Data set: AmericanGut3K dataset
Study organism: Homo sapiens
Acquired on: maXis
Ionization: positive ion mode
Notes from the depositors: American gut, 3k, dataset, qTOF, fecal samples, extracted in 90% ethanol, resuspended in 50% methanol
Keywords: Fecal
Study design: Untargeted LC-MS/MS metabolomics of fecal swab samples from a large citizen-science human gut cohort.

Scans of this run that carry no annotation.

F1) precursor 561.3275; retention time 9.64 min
87.043 Th, 5
100.980 Th, 5
140.066 Th, 5
178.109 Th, 5
190.902 Th, 11
195.072 Th, 7
215.967 Th, 7
281.313 Th, 7
282.279 Th, 43
310.316 Th, 14
333.151 Th, 5
341.707 Th, 5
383.961 Th, 5
420.251 Th, 5
470.317 Th, 5
514.732 Th, 5
515.302 Th, 6
530.053 Th, 5
559.318 Th, 8
559.379 Th, 87
559.521 Th, 49
561.327 Th, 100

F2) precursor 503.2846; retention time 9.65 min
147.000 Th, 4
165.895 Th, 6
168.953 Th, 5
181.950 Th, 4
256.823 Th, 5
293.917 Th, 6
342.197 Th, 7
394.986 Th, 5
399.235 Th, 5
403.309 Th, 4
418.984 Th, 5
436.029 Th, 5
457.179 Th, 4
457.273 Th, 14
458.269 Th, 4
459.809 Th, 5
478.837 Th, 4
488.479 Th, 5
501.246 Th, 6
501.337 Th, 16
501.373 Th, 19
503.278 Th, 100

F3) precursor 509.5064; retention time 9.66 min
85.102 Th, 8
142.935 Th, 11
181.951 Th, 9
253.261 Th, 15
254.247 Th, 88
255.253 Th, 36
261.162 Th, 9
269.146 Th, 10
271.253 Th, 13
271.283 Th, 16
272.274 Th, 11
281.292 Th, 13
282.280 Th, 100
283.283 Th, 26
285.286 Th, 8
299.304 Th, 21
310.307 Th, 12
449.283 Th, 9
465.395 Th, 15
493.252 Th, 10
506.934 Th, 14
507.911 Th, 9

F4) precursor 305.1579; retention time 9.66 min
139.046 Th, 8
220.899 Th, 7
230.152 Th, 10
264.947 Th, 6
303.125 Th, 6
305.157 Th, 100

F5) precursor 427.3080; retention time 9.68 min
87.042 Th, 3
90.976 Th, 7
165.958 Th, 4
181.954 Th, 2
200.973 Th, 4
203.050 Th, 5
221.157 Th, 5
223.149 Th, 3
258.890 Th, 2
365.201 Th, 3
382.268 Th, 3
409.985 Th, 3
424.853 Th, 4
425.295 Th, 5
425.358 Th, 2
427.302 Th, 100

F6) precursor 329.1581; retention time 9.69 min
139.007 Th, 7
140.105 Th, 8
169.066 Th, 7
179.179 Th, 8
224.161 Th, 5
259.868 Th, 6
263.892 Th, 7
283.151 Th, 21
284.140 Th, 6
284.812 Th, 4
287.045 Th, 5
287.904 Th, 5
327.202 Th, 6
327.264 Th, 4
329.158 Th, 100

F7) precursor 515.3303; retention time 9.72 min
88.047 Th, 47
180.060 Th, 44
181.954 Th, 70
190.901 Th, 98
216.126 Th, 35
273.267 Th, 44
283.272 Th, 74
290.826 Th, 100
304.996 Th, 62
349.182 Th, 42
353.234 Th, 45
403.329 Th, 48
427.273 Th, 41
456.366 Th, 48
461.003 Th, 55
467.243 Th, 44
469.311 Th, 77
500.078 Th, 48
502.322 Th, 41
512.345 Th, 44
513.187 Th, 52
513.340 Th, 64

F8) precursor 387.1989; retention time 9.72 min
99.042 Th, 6
100.075 Th, 6
180.903 Th, 4
232.108 Th, 3
243.107 Th, 6
281.052 Th, 4
283.163 Th, 5
322.149 Th, 4
339.222 Th, 5
341.194 Th, 11
343.190 Th, 5
343.813 Th, 4
351.270 Th, 4
352.209 Th, 7
385.187 Th, 4
385.258 Th, 49
387.196 Th, 100

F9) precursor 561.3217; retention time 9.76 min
146.105 Th, 4
183.016 Th, 4
190.896 Th, 5
192.902 Th, 4
203.179 Th, 3
204.076 Th, 3
234.943 Th, 3
256.246 Th, 4
281.296 Th, 4
282.278 Th, 19
299.287 Th, 4
310.309 Th, 16
444.321 Th, 4
457.271 Th, 3
513.377 Th, 3
515.314 Th, 10
516.332 Th, 3
558.383 Th, 4
559.292 Th, 3
559.380 Th, 84
559.516 Th, 30
561.323 Th, 100

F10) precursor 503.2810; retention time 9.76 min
133.100 Th, 3
135.080 Th, 2
189.048 Th, 3
227.206 Th, 3
247.110 Th, 3
249.204 Th, 3
277.058 Th, 3
338.234 Th, 3
399.462 Th, 3
402.924 Th, 3
437.191 Th, 5
437.245 Th, 3
437.785 Th, 4
455.100 Th, 3
457.269 Th, 3
483.808 Th, 3
485.301 Th, 3
500.344 Th, 2
501.342 Th, 6
501.407 Th, 3
501.567 Th, 3
503.283 Th, 100

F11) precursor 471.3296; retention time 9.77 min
112.049 Th, 3
138.978 Th, 3
162.900 Th, 3
163.056 Th, 4
175.055 Th, 3
177.129 Th, 5
216.914 Th, 3
307.094 Th, 4
343.097 Th, 4
354.826 Th, 4
381.022 Th, 4
409.183 Th, 7
468.434 Th, 6
468.887 Th, 3
469.368 Th, 4
469.423 Th, 5
471.328 Th, 100

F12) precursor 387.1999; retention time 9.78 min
84.043 Th, 3
166.020 Th, 4
219.058 Th, 3
227.089 Th, 2
241.102 Th, 2
269.096 Th, 2
321.256 Th, 3
340.999 Th, 3
341.189 Th, 13
385.121 Th, 2
385.258 Th, 25
385.298 Th, 9
387.200 Th, 100

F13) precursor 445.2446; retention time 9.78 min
90.978 Th, 2
107.967 Th, 5
152.080 Th, 2
183.061 Th, 2
190.899 Th, 2
220.868 Th, 2
222.978 Th, 2
271.125 Th, 3
276.883 Th, 2
341.195 Th, 4
362.200 Th, 2
379.963 Th, 4
385.254 Th, 2
397.197 Th, 2
398.973 Th, 2
399.237 Th, 9
400.205 Th, 2
402.002 Th, 2
402.316 Th, 3
429.086 Th, 3
443.332 Th, 14
445.242 Th, 100

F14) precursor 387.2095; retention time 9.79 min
127.976 Th, 24
143.911 Th, 31
190.903 Th, 17
209.081 Th, 20
327.268 Th, 18
329.147 Th, 18
341.194 Th, 100
342.213 Th, 26
347.029 Th, 21
351.158 Th, 24
385.208 Th, 14
385.260 Th, 81

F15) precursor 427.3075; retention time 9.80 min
83.086 Th, 55
90.978 Th, 100
179.000 Th, 36
239.020 Th, 43
244.139 Th, 49
257.109 Th, 40
337.340 Th, 34
365.202 Th, 40
373.786 Th, 53
382.264 Th, 38
404.793 Th, 57
407.357 Th, 38
425.293 Th, 89

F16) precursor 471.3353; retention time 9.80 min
84.045 Th, 5
119.086 Th, 6
120.989 Th, 4
146.913 Th, 5
175.035 Th, 4
216.102 Th, 5
219.052 Th, 4
246.026 Th, 5
253.148 Th, 4
253.217 Th, 5
284.814 Th, 8
305.984 Th, 5
307.182 Th, 6
311.124 Th, 5
333.948 Th, 4
336.797 Th, 4
404.971 Th, 4
406.328 Th, 5
408.213 Th, 4
468.406 Th, 5
469.311 Th, 4
471.330 Th, 100

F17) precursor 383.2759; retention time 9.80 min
82.946 Th, 4
87.048 Th, 8
97.067 Th, 6
133.084 Th, 7
135.115 Th, 11
145.086 Th, 11
170.149 Th, 6
171.134 Th, 5
175.039 Th, 7
203.128 Th, 6
238.229 Th, 7
245.096 Th, 5
254.252 Th, 6
262.106 Th, 6
265.071 Th, 5
322.211 Th, 7
338.337 Th, 17
339.344 Th, 5
357.785 Th, 5
381.188 Th, 6
381.332 Th, 5
383.277 Th, 100

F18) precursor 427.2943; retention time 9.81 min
90.978 Th, 52
171.135 Th, 31
179.100 Th, 34
184.887 Th, 41
190.899 Th, 100
190.966 Th, 34
235.119 Th, 32
259.120 Th, 31
260.978 Th, 31
305.147 Th, 42
356.998 Th, 30
369.798 Th, 25
425.226 Th, 38
425.276 Th, 32
425.353 Th, 38

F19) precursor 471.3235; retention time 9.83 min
152.948 Th, 4
203.049 Th, 4
218.938 Th, 3
226.990 Th, 4
233.797 Th, 3
234.926 Th, 3
286.813 Th, 4
303.969 Th, 4
306.242 Th, 4
349.143 Th, 3
361.218 Th, 5
386.960 Th, 6
397.075 Th, 4
412.982 Th, 4
423.319 Th, 5
426.286 Th, 3
445.039 Th, 3
456.783 Th, 4
468.367 Th, 3
468.432 Th, 4
469.403 Th, 3
471.326 Th, 100

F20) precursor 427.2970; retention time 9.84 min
85.102 Th, 5
90.975 Th, 6
162.909 Th, 6
198.864 Th, 4
237.138 Th, 5
241.162 Th, 3
258.282 Th, 4
310.310 Th, 6
335.177 Th, 3
336.317 Th, 3
365.281 Th, 4
367.135 Th, 4
368.146 Th, 4
385.169 Th, 3
419.978 Th, 3
427.303 Th, 100

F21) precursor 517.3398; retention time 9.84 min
99.081 Th, 2
178.877 Th, 3
181.952 Th, 3
185.944 Th, 4
190.902 Th, 9
208.917 Th, 2
211.152 Th, 3
221.107 Th, 2
237.152 Th, 3
281.049 Th, 2
290.825 Th, 5
307.094 Th, 3
313.189 Th, 3
335.246 Th, 3
431.358 Th, 3
433.838 Th, 3
440.822 Th, 2
474.978 Th, 2
475.270 Th, 3
476.972 Th, 3
515.355 Th, 100
517.341 Th, 19

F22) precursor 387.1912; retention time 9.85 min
87.042 Th, 5
230.984 Th, 8
248.083 Th, 6
314.915 Th, 7
338.360 Th, 7
340.344 Th, 7
341.187 Th, 12
342.191 Th, 5
352.231 Th, 8
371.227 Th, 11
379.417 Th, 5
385.156 Th, 7
385.261 Th, 100

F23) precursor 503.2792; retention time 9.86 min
107.966 Th, 4
159.009 Th, 4
188.977 Th, 4
190.907 Th, 6
261.094 Th, 3
278.987 Th, 4
286.827 Th, 3
295.799 Th, 4
306.264 Th, 4
336.100 Th, 3
369.247 Th, 7
399.237 Th, 4
400.236 Th, 4
411.276 Th, 5
443.334 Th, 5
457.282 Th, 3
458.296 Th, 3
465.018 Th, 3
500.388 Th, 5
501.338 Th, 12
501.381 Th, 5
503.283 Th, 100

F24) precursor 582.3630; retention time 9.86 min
80.949 Th, 20
85.097 Th, 8
87.044 Th, 28
170.030 Th, 7
211.130 Th, 7
283.283 Th, 9
310.313 Th, 8
316.204 Th, 7
331.178 Th, 8
342.089 Th, 9
346.231 Th, 7
355.239 Th, 7
461.254 Th, 9
523.779 Th, 9
558.010 Th, 21
560.354 Th, 8
564.553 Th, 10
577.271 Th, 10
579.218 Th, 7
579.349 Th, 18
580.390 Th, 11
582.368 Th, 100

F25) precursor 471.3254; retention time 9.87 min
80.947 Th, 7
142.001 Th, 4
183.945 Th, 3
184.992 Th, 6
198.961 Th, 4
212.238 Th, 4
242.979 Th, 3
247.119 Th, 4
258.973 Th, 4
284.802 Th, 3
301.166 Th, 4
305.044 Th, 4
342.903 Th, 3
420.864 Th, 5
425.290 Th, 4
425.338 Th, 5
432.993 Th, 5
436.687 Th, 4
468.366 Th, 4
469.312 Th, 4
469.431 Th, 6
471.327 Th, 100

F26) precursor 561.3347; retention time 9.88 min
131.033 Th, 5
190.901 Th, 9
199.101 Th, 4
222.973 Th, 6
256.902 Th, 5
281.287 Th, 7
282.277 Th, 24
310.311 Th, 18
313.197 Th, 4
320.301 Th, 4
330.218 Th, 5
386.394 Th, 7
446.270 Th, 4
457.277 Th, 8
515.322 Th, 17
547.552 Th, 5
554.093 Th, 6
558.950 Th, 5
559.133 Th, 8
559.383 Th, 100
559.447 Th, 8
559.518 Th, 53

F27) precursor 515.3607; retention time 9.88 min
138.065 Th, 3
180.876 Th, 3
181.947 Th, 3
188.905 Th, 3
247.088 Th, 3
256.271 Th, 3
271.127 Th, 3
283.253 Th, 8
287.959 Th, 3
290.824 Th, 4
292.273 Th, 4
310.987 Th, 4
347.160 Th, 5
349.859 Th, 3
391.766 Th, 3
427.268 Th, 3
439.806 Th, 3
450.321 Th, 4
471.301 Th, 3
513.171 Th, 3
513.506 Th, 7
515.358 Th, 100

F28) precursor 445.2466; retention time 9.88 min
107.969 Th, 4
128.956 Th, 5
140.044 Th, 4
176.137 Th, 4
181.951 Th, 4
259.076 Th, 4
263.047 Th, 3
269.057 Th, 3
309.949 Th, 3
311.048 Th, 4
314.921 Th, 3
343.197 Th, 5
366.138 Th, 3
399.244 Th, 16
400.245 Th, 4
402.242 Th, 5
402.982 Th, 5
415.228 Th, 4
441.100 Th, 7
442.992 Th, 3
443.334 Th, 36
445.241 Th, 100

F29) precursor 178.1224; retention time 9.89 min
119.051 Th, 11
152.092 Th, 3
178.124 Th, 100

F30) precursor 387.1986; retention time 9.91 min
80.947 Th, 2
87.046 Th, 4
136.042 Th, 3
137.021 Th, 2
139.114 Th, 2
157.031 Th, 2
183.059 Th, 2
190.905 Th, 3
237.155 Th, 2
285.820 Th, 3
339.319 Th, 2
341.197 Th, 5
385.206 Th, 3
385.254 Th, 18
385.302 Th, 7
387.199 Th, 100

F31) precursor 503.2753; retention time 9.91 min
122.013 Th, 39
137.094 Th, 18
175.961 Th, 30
184.892 Th, 20
198.081 Th, 16
286.806 Th, 16
288.191 Th, 34
318.910 Th, 24
333.022 Th, 19
333.852 Th, 17
339.157 Th, 27
357.268 Th, 16
373.728 Th, 28
394.234 Th, 19
399.234 Th, 34
411.261 Th, 18
457.276 Th, 34
457.326 Th, 29
458.281 Th, 37
465.038 Th, 29
498.427 Th, 18
501.342 Th, 100

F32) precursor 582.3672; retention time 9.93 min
80.944 Th, 10
87.043 Th, 16
107.970 Th, 10
241.114 Th, 9
245.942 Th, 9
248.858 Th, 14
258.887 Th, 15
269.208 Th, 10
279.282 Th, 9
283.285 Th, 10
285.953 Th, 11
315.167 Th, 8
331.959 Th, 8
389.248 Th, 9
446.705 Th, 9
461.261 Th, 9
524.349 Th, 10
557.966 Th, 12
558.022 Th, 23
559.867 Th, 9
563.324 Th, 9
582.370 Th, 100

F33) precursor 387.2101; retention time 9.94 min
109.067 Th, 10
145.067 Th, 9
171.042 Th, 9
184.897 Th, 12
220.986 Th, 7
221.116 Th, 7
279.154 Th, 12
284.117 Th, 8
301.106 Th, 9
316.967 Th, 10
318.996 Th, 7
339.144 Th, 11
339.343 Th, 10
341.193 Th, 29
342.199 Th, 12
349.731 Th, 12
366.977 Th, 8
384.092 Th, 8
384.271 Th, 8
385.142 Th, 7
385.190 Th, 14
385.264 Th, 100

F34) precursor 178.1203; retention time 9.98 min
80.949 Th, 9
119.048 Th, 17
120.055 Th, 15
135.093 Th, 8
155.977 Th, 6
178.123 Th, 100

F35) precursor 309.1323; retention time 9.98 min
80.948 Th, 8
81.071 Th, 4
82.947 Th, 4
140.903 Th, 5
140.975 Th, 4
173.021 Th, 5
235.206 Th, 5
240.967 Th, 3
245.098 Th, 3
290.233 Th, 4
292.259 Th, 3
304.712 Th, 3
307.066 Th, 3
307.161 Th, 5
307.207 Th, 3
309.131 Th, 100

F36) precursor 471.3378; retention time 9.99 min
107.965 Th, 58
147.117 Th, 80
175.148 Th, 45
181.951 Th, 100
200.863 Th, 45
207.092 Th, 55
265.172 Th, 53
328.976 Th, 55
365.107 Th, 60
424.970 Th, 43
468.309 Th, 73
468.366 Th, 53
468.420 Th, 63
469.283 Th, 55
469.317 Th, 83
469.416 Th, 45

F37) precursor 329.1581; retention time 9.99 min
77.005 Th, 5
80.951 Th, 8
90.977 Th, 8
118.048 Th, 5
160.964 Th, 4
162.912 Th, 5
162.972 Th, 5
165.112 Th, 11
214.060 Th, 3
225.121 Th, 7
232.871 Th, 4
239.085 Th, 4
246.984 Th, 5
260.926 Th, 4
262.917 Th, 3
263.893 Th, 6
283.147 Th, 8
312.973 Th, 5
329.156 Th, 100

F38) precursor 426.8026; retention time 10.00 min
90.978 Th, 100
101.058 Th, 41
134.032 Th, 51
135.017 Th, 45
190.894 Th, 55
200.109 Th, 40
245.096 Th, 33
249.260 Th, 55
259.140 Th, 34
269.949 Th, 67
284.822 Th, 40
285.001 Th, 29
286.982 Th, 36
309.149 Th, 38
357.145 Th, 40
358.953 Th, 33
381.257 Th, 27
382.328 Th, 32
409.388 Th, 30
424.377 Th, 38
425.246 Th, 33
425.284 Th, 36

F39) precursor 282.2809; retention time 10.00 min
80.947 Th, 16
85.102 Th, 5
89.060 Th, 11
115.962 Th, 9
152.996 Th, 7
199.958 Th, 7
202.046 Th, 7
205.197 Th, 13
221.112 Th, 6
226.196 Th, 10
237.151 Th, 7
238.082 Th, 9
240.271 Th, 17
241.270 Th, 9
242.288 Th, 6
282.280 Th, 100

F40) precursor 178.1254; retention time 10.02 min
119.049 Th, 21
136.084 Th, 6
178.124 Th, 100

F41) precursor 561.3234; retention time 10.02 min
90.977 Th, 5
225.085 Th, 5
282.280 Th, 20
282.813 Th, 4
308.295 Th, 5
310.318 Th, 16
353.224 Th, 5
355.004 Th, 7
366.138 Th, 5
415.233 Th, 5
457.278 Th, 7
458.287 Th, 6
475.108 Th, 4
505.267 Th, 4
515.328 Th, 8
558.383 Th, 4
559.280 Th, 5
559.381 Th, 96
559.516 Th, 36
559.751 Th, 8
559.801 Th, 4
561.326 Th, 100

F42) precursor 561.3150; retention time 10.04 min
78.892 Th, 8
125.129 Th, 6
226.881 Th, 6
226.951 Th, 7
240.960 Th, 5
251.053 Th, 5
281.297 Th, 11
293.161 Th, 4
310.314 Th, 20
323.218 Th, 5
327.341 Th, 6
330.845 Th, 6
346.711 Th, 6
351.020 Th, 5
473.266 Th, 4
515.318 Th, 11
531.049 Th, 5
536.360 Th, 5
539.965 Th, 6
559.136 Th, 6
559.383 Th, 100
559.509 Th, 35

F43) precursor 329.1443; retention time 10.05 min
145.003 Th, 49
149.097 Th, 41
151.150 Th, 49
162.905 Th, 41
189.149 Th, 69
197.149 Th, 59
228.896 Th, 31
237.184 Th, 59
256.896 Th, 63
269.083 Th, 49
282.815 Th, 53
283.150 Th, 78
290.041 Th, 31
310.280 Th, 31
326.124 Th, 33
326.992 Th, 33
327.210 Th, 100

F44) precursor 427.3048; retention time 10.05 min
90.977 Th, 22
134.108 Th, 4
137.034 Th, 3
137.920 Th, 3
142.968 Th, 5
199.123 Th, 3
298.971 Th, 3
309.163 Th, 3
311.279 Th, 4
313.168 Th, 3
327.205 Th, 5
340.160 Th, 3
355.331 Th, 3
358.806 Th, 3
367.336 Th, 3
383.244 Th, 5
383.273 Th, 8
415.051 Th, 3
425.156 Th, 3
425.209 Th, 3
427.301 Th, 100

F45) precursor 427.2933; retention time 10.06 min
80.950 Th, 21
90.975 Th, 100
112.033 Th, 16
133.102 Th, 18
190.910 Th, 41
192.939 Th, 21
242.282 Th, 29
245.157 Th, 20
370.163 Th, 15
387.991 Th, 15
425.289 Th, 40

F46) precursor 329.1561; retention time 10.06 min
87.981 Th, 7
144.983 Th, 8
151.110 Th, 6
158.971 Th, 13
190.899 Th, 10
191.187 Th, 7
262.924 Th, 6
280.913 Th, 6
283.157 Th, 4
284.815 Th, 6
327.213 Th, 9
327.385 Th, 4
329.159 Th, 100

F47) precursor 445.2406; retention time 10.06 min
81.072 Th, 3
82.947 Th, 3
107.967 Th, 8
192.100 Th, 3
203.184 Th, 3
242.935 Th, 4
274.185 Th, 3
279.081 Th, 2
319.178 Th, 4
341.010 Th, 5
357.338 Th, 5
362.973 Th, 4
377.181 Th, 2
379.235 Th, 3
387.127 Th, 3
399.238 Th, 13
429.095 Th, 4
440.842 Th, 2
443.302 Th, 22
443.337 Th, 13
443.682 Th, 2
445.244 Th, 100

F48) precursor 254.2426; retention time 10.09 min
111.115 Th, 20
138.092 Th, 29
139.142 Th, 23
168.161 Th, 23
175.033 Th, 14
184.978 Th, 20
212.238 Th, 100
214.086 Th, 16
214.119 Th, 22
239.164 Th, 23

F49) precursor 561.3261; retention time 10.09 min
82.944 Th, 3
90.974 Th, 3
93.070 Th, 3
140.960 Th, 4
151.072 Th, 3
161.032 Th, 4
234.984 Th, 3
282.088 Th, 5
282.280 Th, 5
310.311 Th, 8
357.189 Th, 3
447.276 Th, 4
457.271 Th, 6
514.274 Th, 4
515.324 Th, 12
516.344 Th, 5
518.999 Th, 3
558.514 Th, 4
559.298 Th, 6
559.381 Th, 100
559.520 Th, 41
561.323 Th, 94

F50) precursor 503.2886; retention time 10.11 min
163.114 Th, 4
165.925 Th, 7
168.074 Th, 6
168.111 Th, 3
175.951 Th, 3
176.137 Th, 3
204.124 Th, 5
241.108 Th, 3
277.175 Th, 5
278.999 Th, 5
332.967 Th, 3
333.812 Th, 4
353.234 Th, 3
353.923 Th, 3
438.201 Th, 6
444.127 Th, 3
457.284 Th, 9
458.252 Th, 4
463.141 Th, 3
501.276 Th, 4
501.339 Th, 11
503.284 Th, 100

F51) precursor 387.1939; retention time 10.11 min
80.950 Th, 4
90.981 Th, 5
142.940 Th, 4
184.888 Th, 3
218.845 Th, 3
218.921 Th, 4
220.131 Th, 3
225.046 Th, 4
233.173 Th, 4
259.094 Th, 3
264.273 Th, 4
287.125 Th, 3
289.134 Th, 4
297.101 Th, 4
301.200 Th, 4
302.961 Th, 3
328.233 Th, 4
331.199 Th, 3
341.186 Th, 13
385.254 Th, 37
385.298 Th, 7
387.199 Th, 100

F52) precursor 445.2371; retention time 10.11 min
107.967 Th, 17
111.129 Th, 27
118.087 Th, 17
125.021 Th, 15
140.977 Th, 18
149.044 Th, 19
217.009 Th, 12
242.209 Th, 15
255.078 Th, 17
266.962 Th, 14
279.977 Th, 13
303.016 Th, 15
309.199 Th, 18
341.200 Th, 20
387.173 Th, 17
399.230 Th, 36
400.221 Th, 15
400.249 Th, 23
403.276 Th, 13
443.198 Th, 25
443.298 Th, 89
443.339 Th, 100

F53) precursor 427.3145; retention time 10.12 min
90.978 Th, 100
101.061 Th, 33
141.133 Th, 36
144.017 Th, 34
158.948 Th, 25
190.904 Th, 63
190.974 Th, 20
193.103 Th, 19
208.921 Th, 24
209.912 Th, 20
298.905 Th, 41
303.157 Th, 20
311.300 Th, 37
323.842 Th, 32
337.289 Th, 21
381.165 Th, 21
381.252 Th, 32
382.999 Th, 25
408.929 Th, 28
425.213 Th, 37
425.290 Th, 49
425.334 Th, 28

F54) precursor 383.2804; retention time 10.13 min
80.946 Th, 5
83.048 Th, 7
87.044 Th, 4
101.068 Th, 5
147.006 Th, 4
213.986 Th, 6
215.029 Th, 13
216.907 Th, 6
217.077 Th, 5
230.220 Th, 4
238.951 Th, 3
300.967 Th, 4
308.090 Th, 4
315.192 Th, 5
319.195 Th, 4
338.352 Th, 5
365.223 Th, 6
368.309 Th, 6
381.189 Th, 4
381.265 Th, 6
381.321 Th, 4
383.275 Th, 100

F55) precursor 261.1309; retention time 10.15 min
80.944 Th, 5
82.943 Th, 4
90.972 Th, 9
123.080 Th, 6
178.118 Th, 5
189.093 Th, 4
192.102 Th, 6
215.062 Th, 4
219.137 Th, 5
259.112 Th, 8
261.131 Th, 100

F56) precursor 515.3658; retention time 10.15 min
201.164 Th, 50
207.173 Th, 52
213.107 Th, 67
222.105 Th, 69
224.882 Th, 45
231.808 Th, 81
233.107 Th, 62
243.164 Th, 45
259.090 Th, 60
278.113 Th, 48
283.258 Th, 55
290.831 Th, 76
344.771 Th, 43
348.148 Th, 69
393.033 Th, 57
422.228 Th, 67
430.973 Th, 52
444.961 Th, 48
499.036 Th, 45
512.507 Th, 64
513.347 Th, 100
513.386 Th, 60

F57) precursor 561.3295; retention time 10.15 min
175.137 Th, 3
183.061 Th, 3
203.027 Th, 2
208.912 Th, 2
226.949 Th, 4
303.226 Th, 3
337.886 Th, 3
341.171 Th, 2
349.996 Th, 4
369.224 Th, 3
397.145 Th, 2
413.250 Th, 3
419.966 Th, 2
458.277 Th, 3
515.315 Th, 9
518.964 Th, 3
539.999 Th, 2
554.202 Th, 3
559.140 Th, 4
559.380 Th, 54
559.516 Th, 25
561.326 Th, 100

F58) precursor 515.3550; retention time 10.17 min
82.945 Th, 5
101.047 Th, 3
117.960 Th, 4
153.050 Th, 4
181.949 Th, 13
199.027 Th, 8
208.893 Th, 5
227.124 Th, 4
281.140 Th, 3
283.170 Th, 4
357.176 Th, 4
381.274 Th, 3
436.977 Th, 4
445.939 Th, 5
450.842 Th, 4
469.310 Th, 6
472.954 Th, 5
513.039 Th, 4
513.380 Th, 3
513.460 Th, 5
513.526 Th, 6
515.355 Th, 100

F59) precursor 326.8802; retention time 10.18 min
80.952 Th, 7
90.977 Th, 100
108.988 Th, 8
125.021 Th, 9
134.075 Th, 6
158.962 Th, 28
191.906 Th, 7
221.115 Th, 10
225.110 Th, 8
241.939 Th, 6
258.961 Th, 11
261.901 Th, 8
263.143 Th, 6
281.174 Th, 11
283.182 Th, 10
284.259 Th, 5
286.984 Th, 6
302.993 Th, 9
309.235 Th, 6
324.974 Th, 6
325.278 Th, 8
325.337 Th, 7

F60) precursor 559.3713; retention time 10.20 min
82.947 Th, 69
87.045 Th, 45
90.975 Th, 62
117.100 Th, 60
158.965 Th, 48
171.137 Th, 52
217.129 Th, 55
225.875 Th, 72
242.283 Th, 74
280.351 Th, 48
281.290 Th, 48
393.925 Th, 50
462.944 Th, 55
515.321 Th, 57
524.826 Th, 52
531.308 Th, 60
553.234 Th, 48
556.339 Th, 81
556.437 Th, 66
557.363 Th, 100
557.438 Th, 62
557.510 Th, 76

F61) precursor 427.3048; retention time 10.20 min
90.979 Th, 11
119.087 Th, 3
131.066 Th, 2
132.982 Th, 3
149.055 Th, 2
150.060 Th, 3
190.901 Th, 4
191.896 Th, 3
203.069 Th, 2
228.151 Th, 2
248.926 Th, 3
258.888 Th, 4
351.176 Th, 3
356.938 Th, 3
383.251 Th, 3
386.889 Th, 3
387.126 Th, 3
403.909 Th, 3
425.197 Th, 2
425.295 Th, 5
427.305 Th, 100

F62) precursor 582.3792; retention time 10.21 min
117.092 Th, 79
148.936 Th, 62
190.904 Th, 100
190.970 Th, 55
200.120 Th, 74
240.156 Th, 55
242.285 Th, 62
243.945 Th, 55
245.946 Th, 69
247.118 Th, 90
253.069 Th, 57
270.949 Th, 76
305.338 Th, 79
345.126 Th, 59
438.243 Th, 69
496.998 Th, 55
510.255 Th, 67
521.271 Th, 83
533.397 Th, 55
559.398 Th, 67
563.576 Th, 57
579.479 Th, 62

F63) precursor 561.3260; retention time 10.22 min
108.138 Th, 2
194.122 Th, 2
200.129 Th, 3
215.059 Th, 3
226.954 Th, 5
277.067 Th, 3
282.281 Th, 2
310.302 Th, 3
336.117 Th, 3
353.234 Th, 3
399.240 Th, 3
400.948 Th, 3
458.291 Th, 3
504.020 Th, 3
515.317 Th, 7
520.864 Th, 2
531.382 Th, 3
550.390 Th, 2
559.320 Th, 6
559.380 Th, 72
559.518 Th, 34
561.326 Th, 100
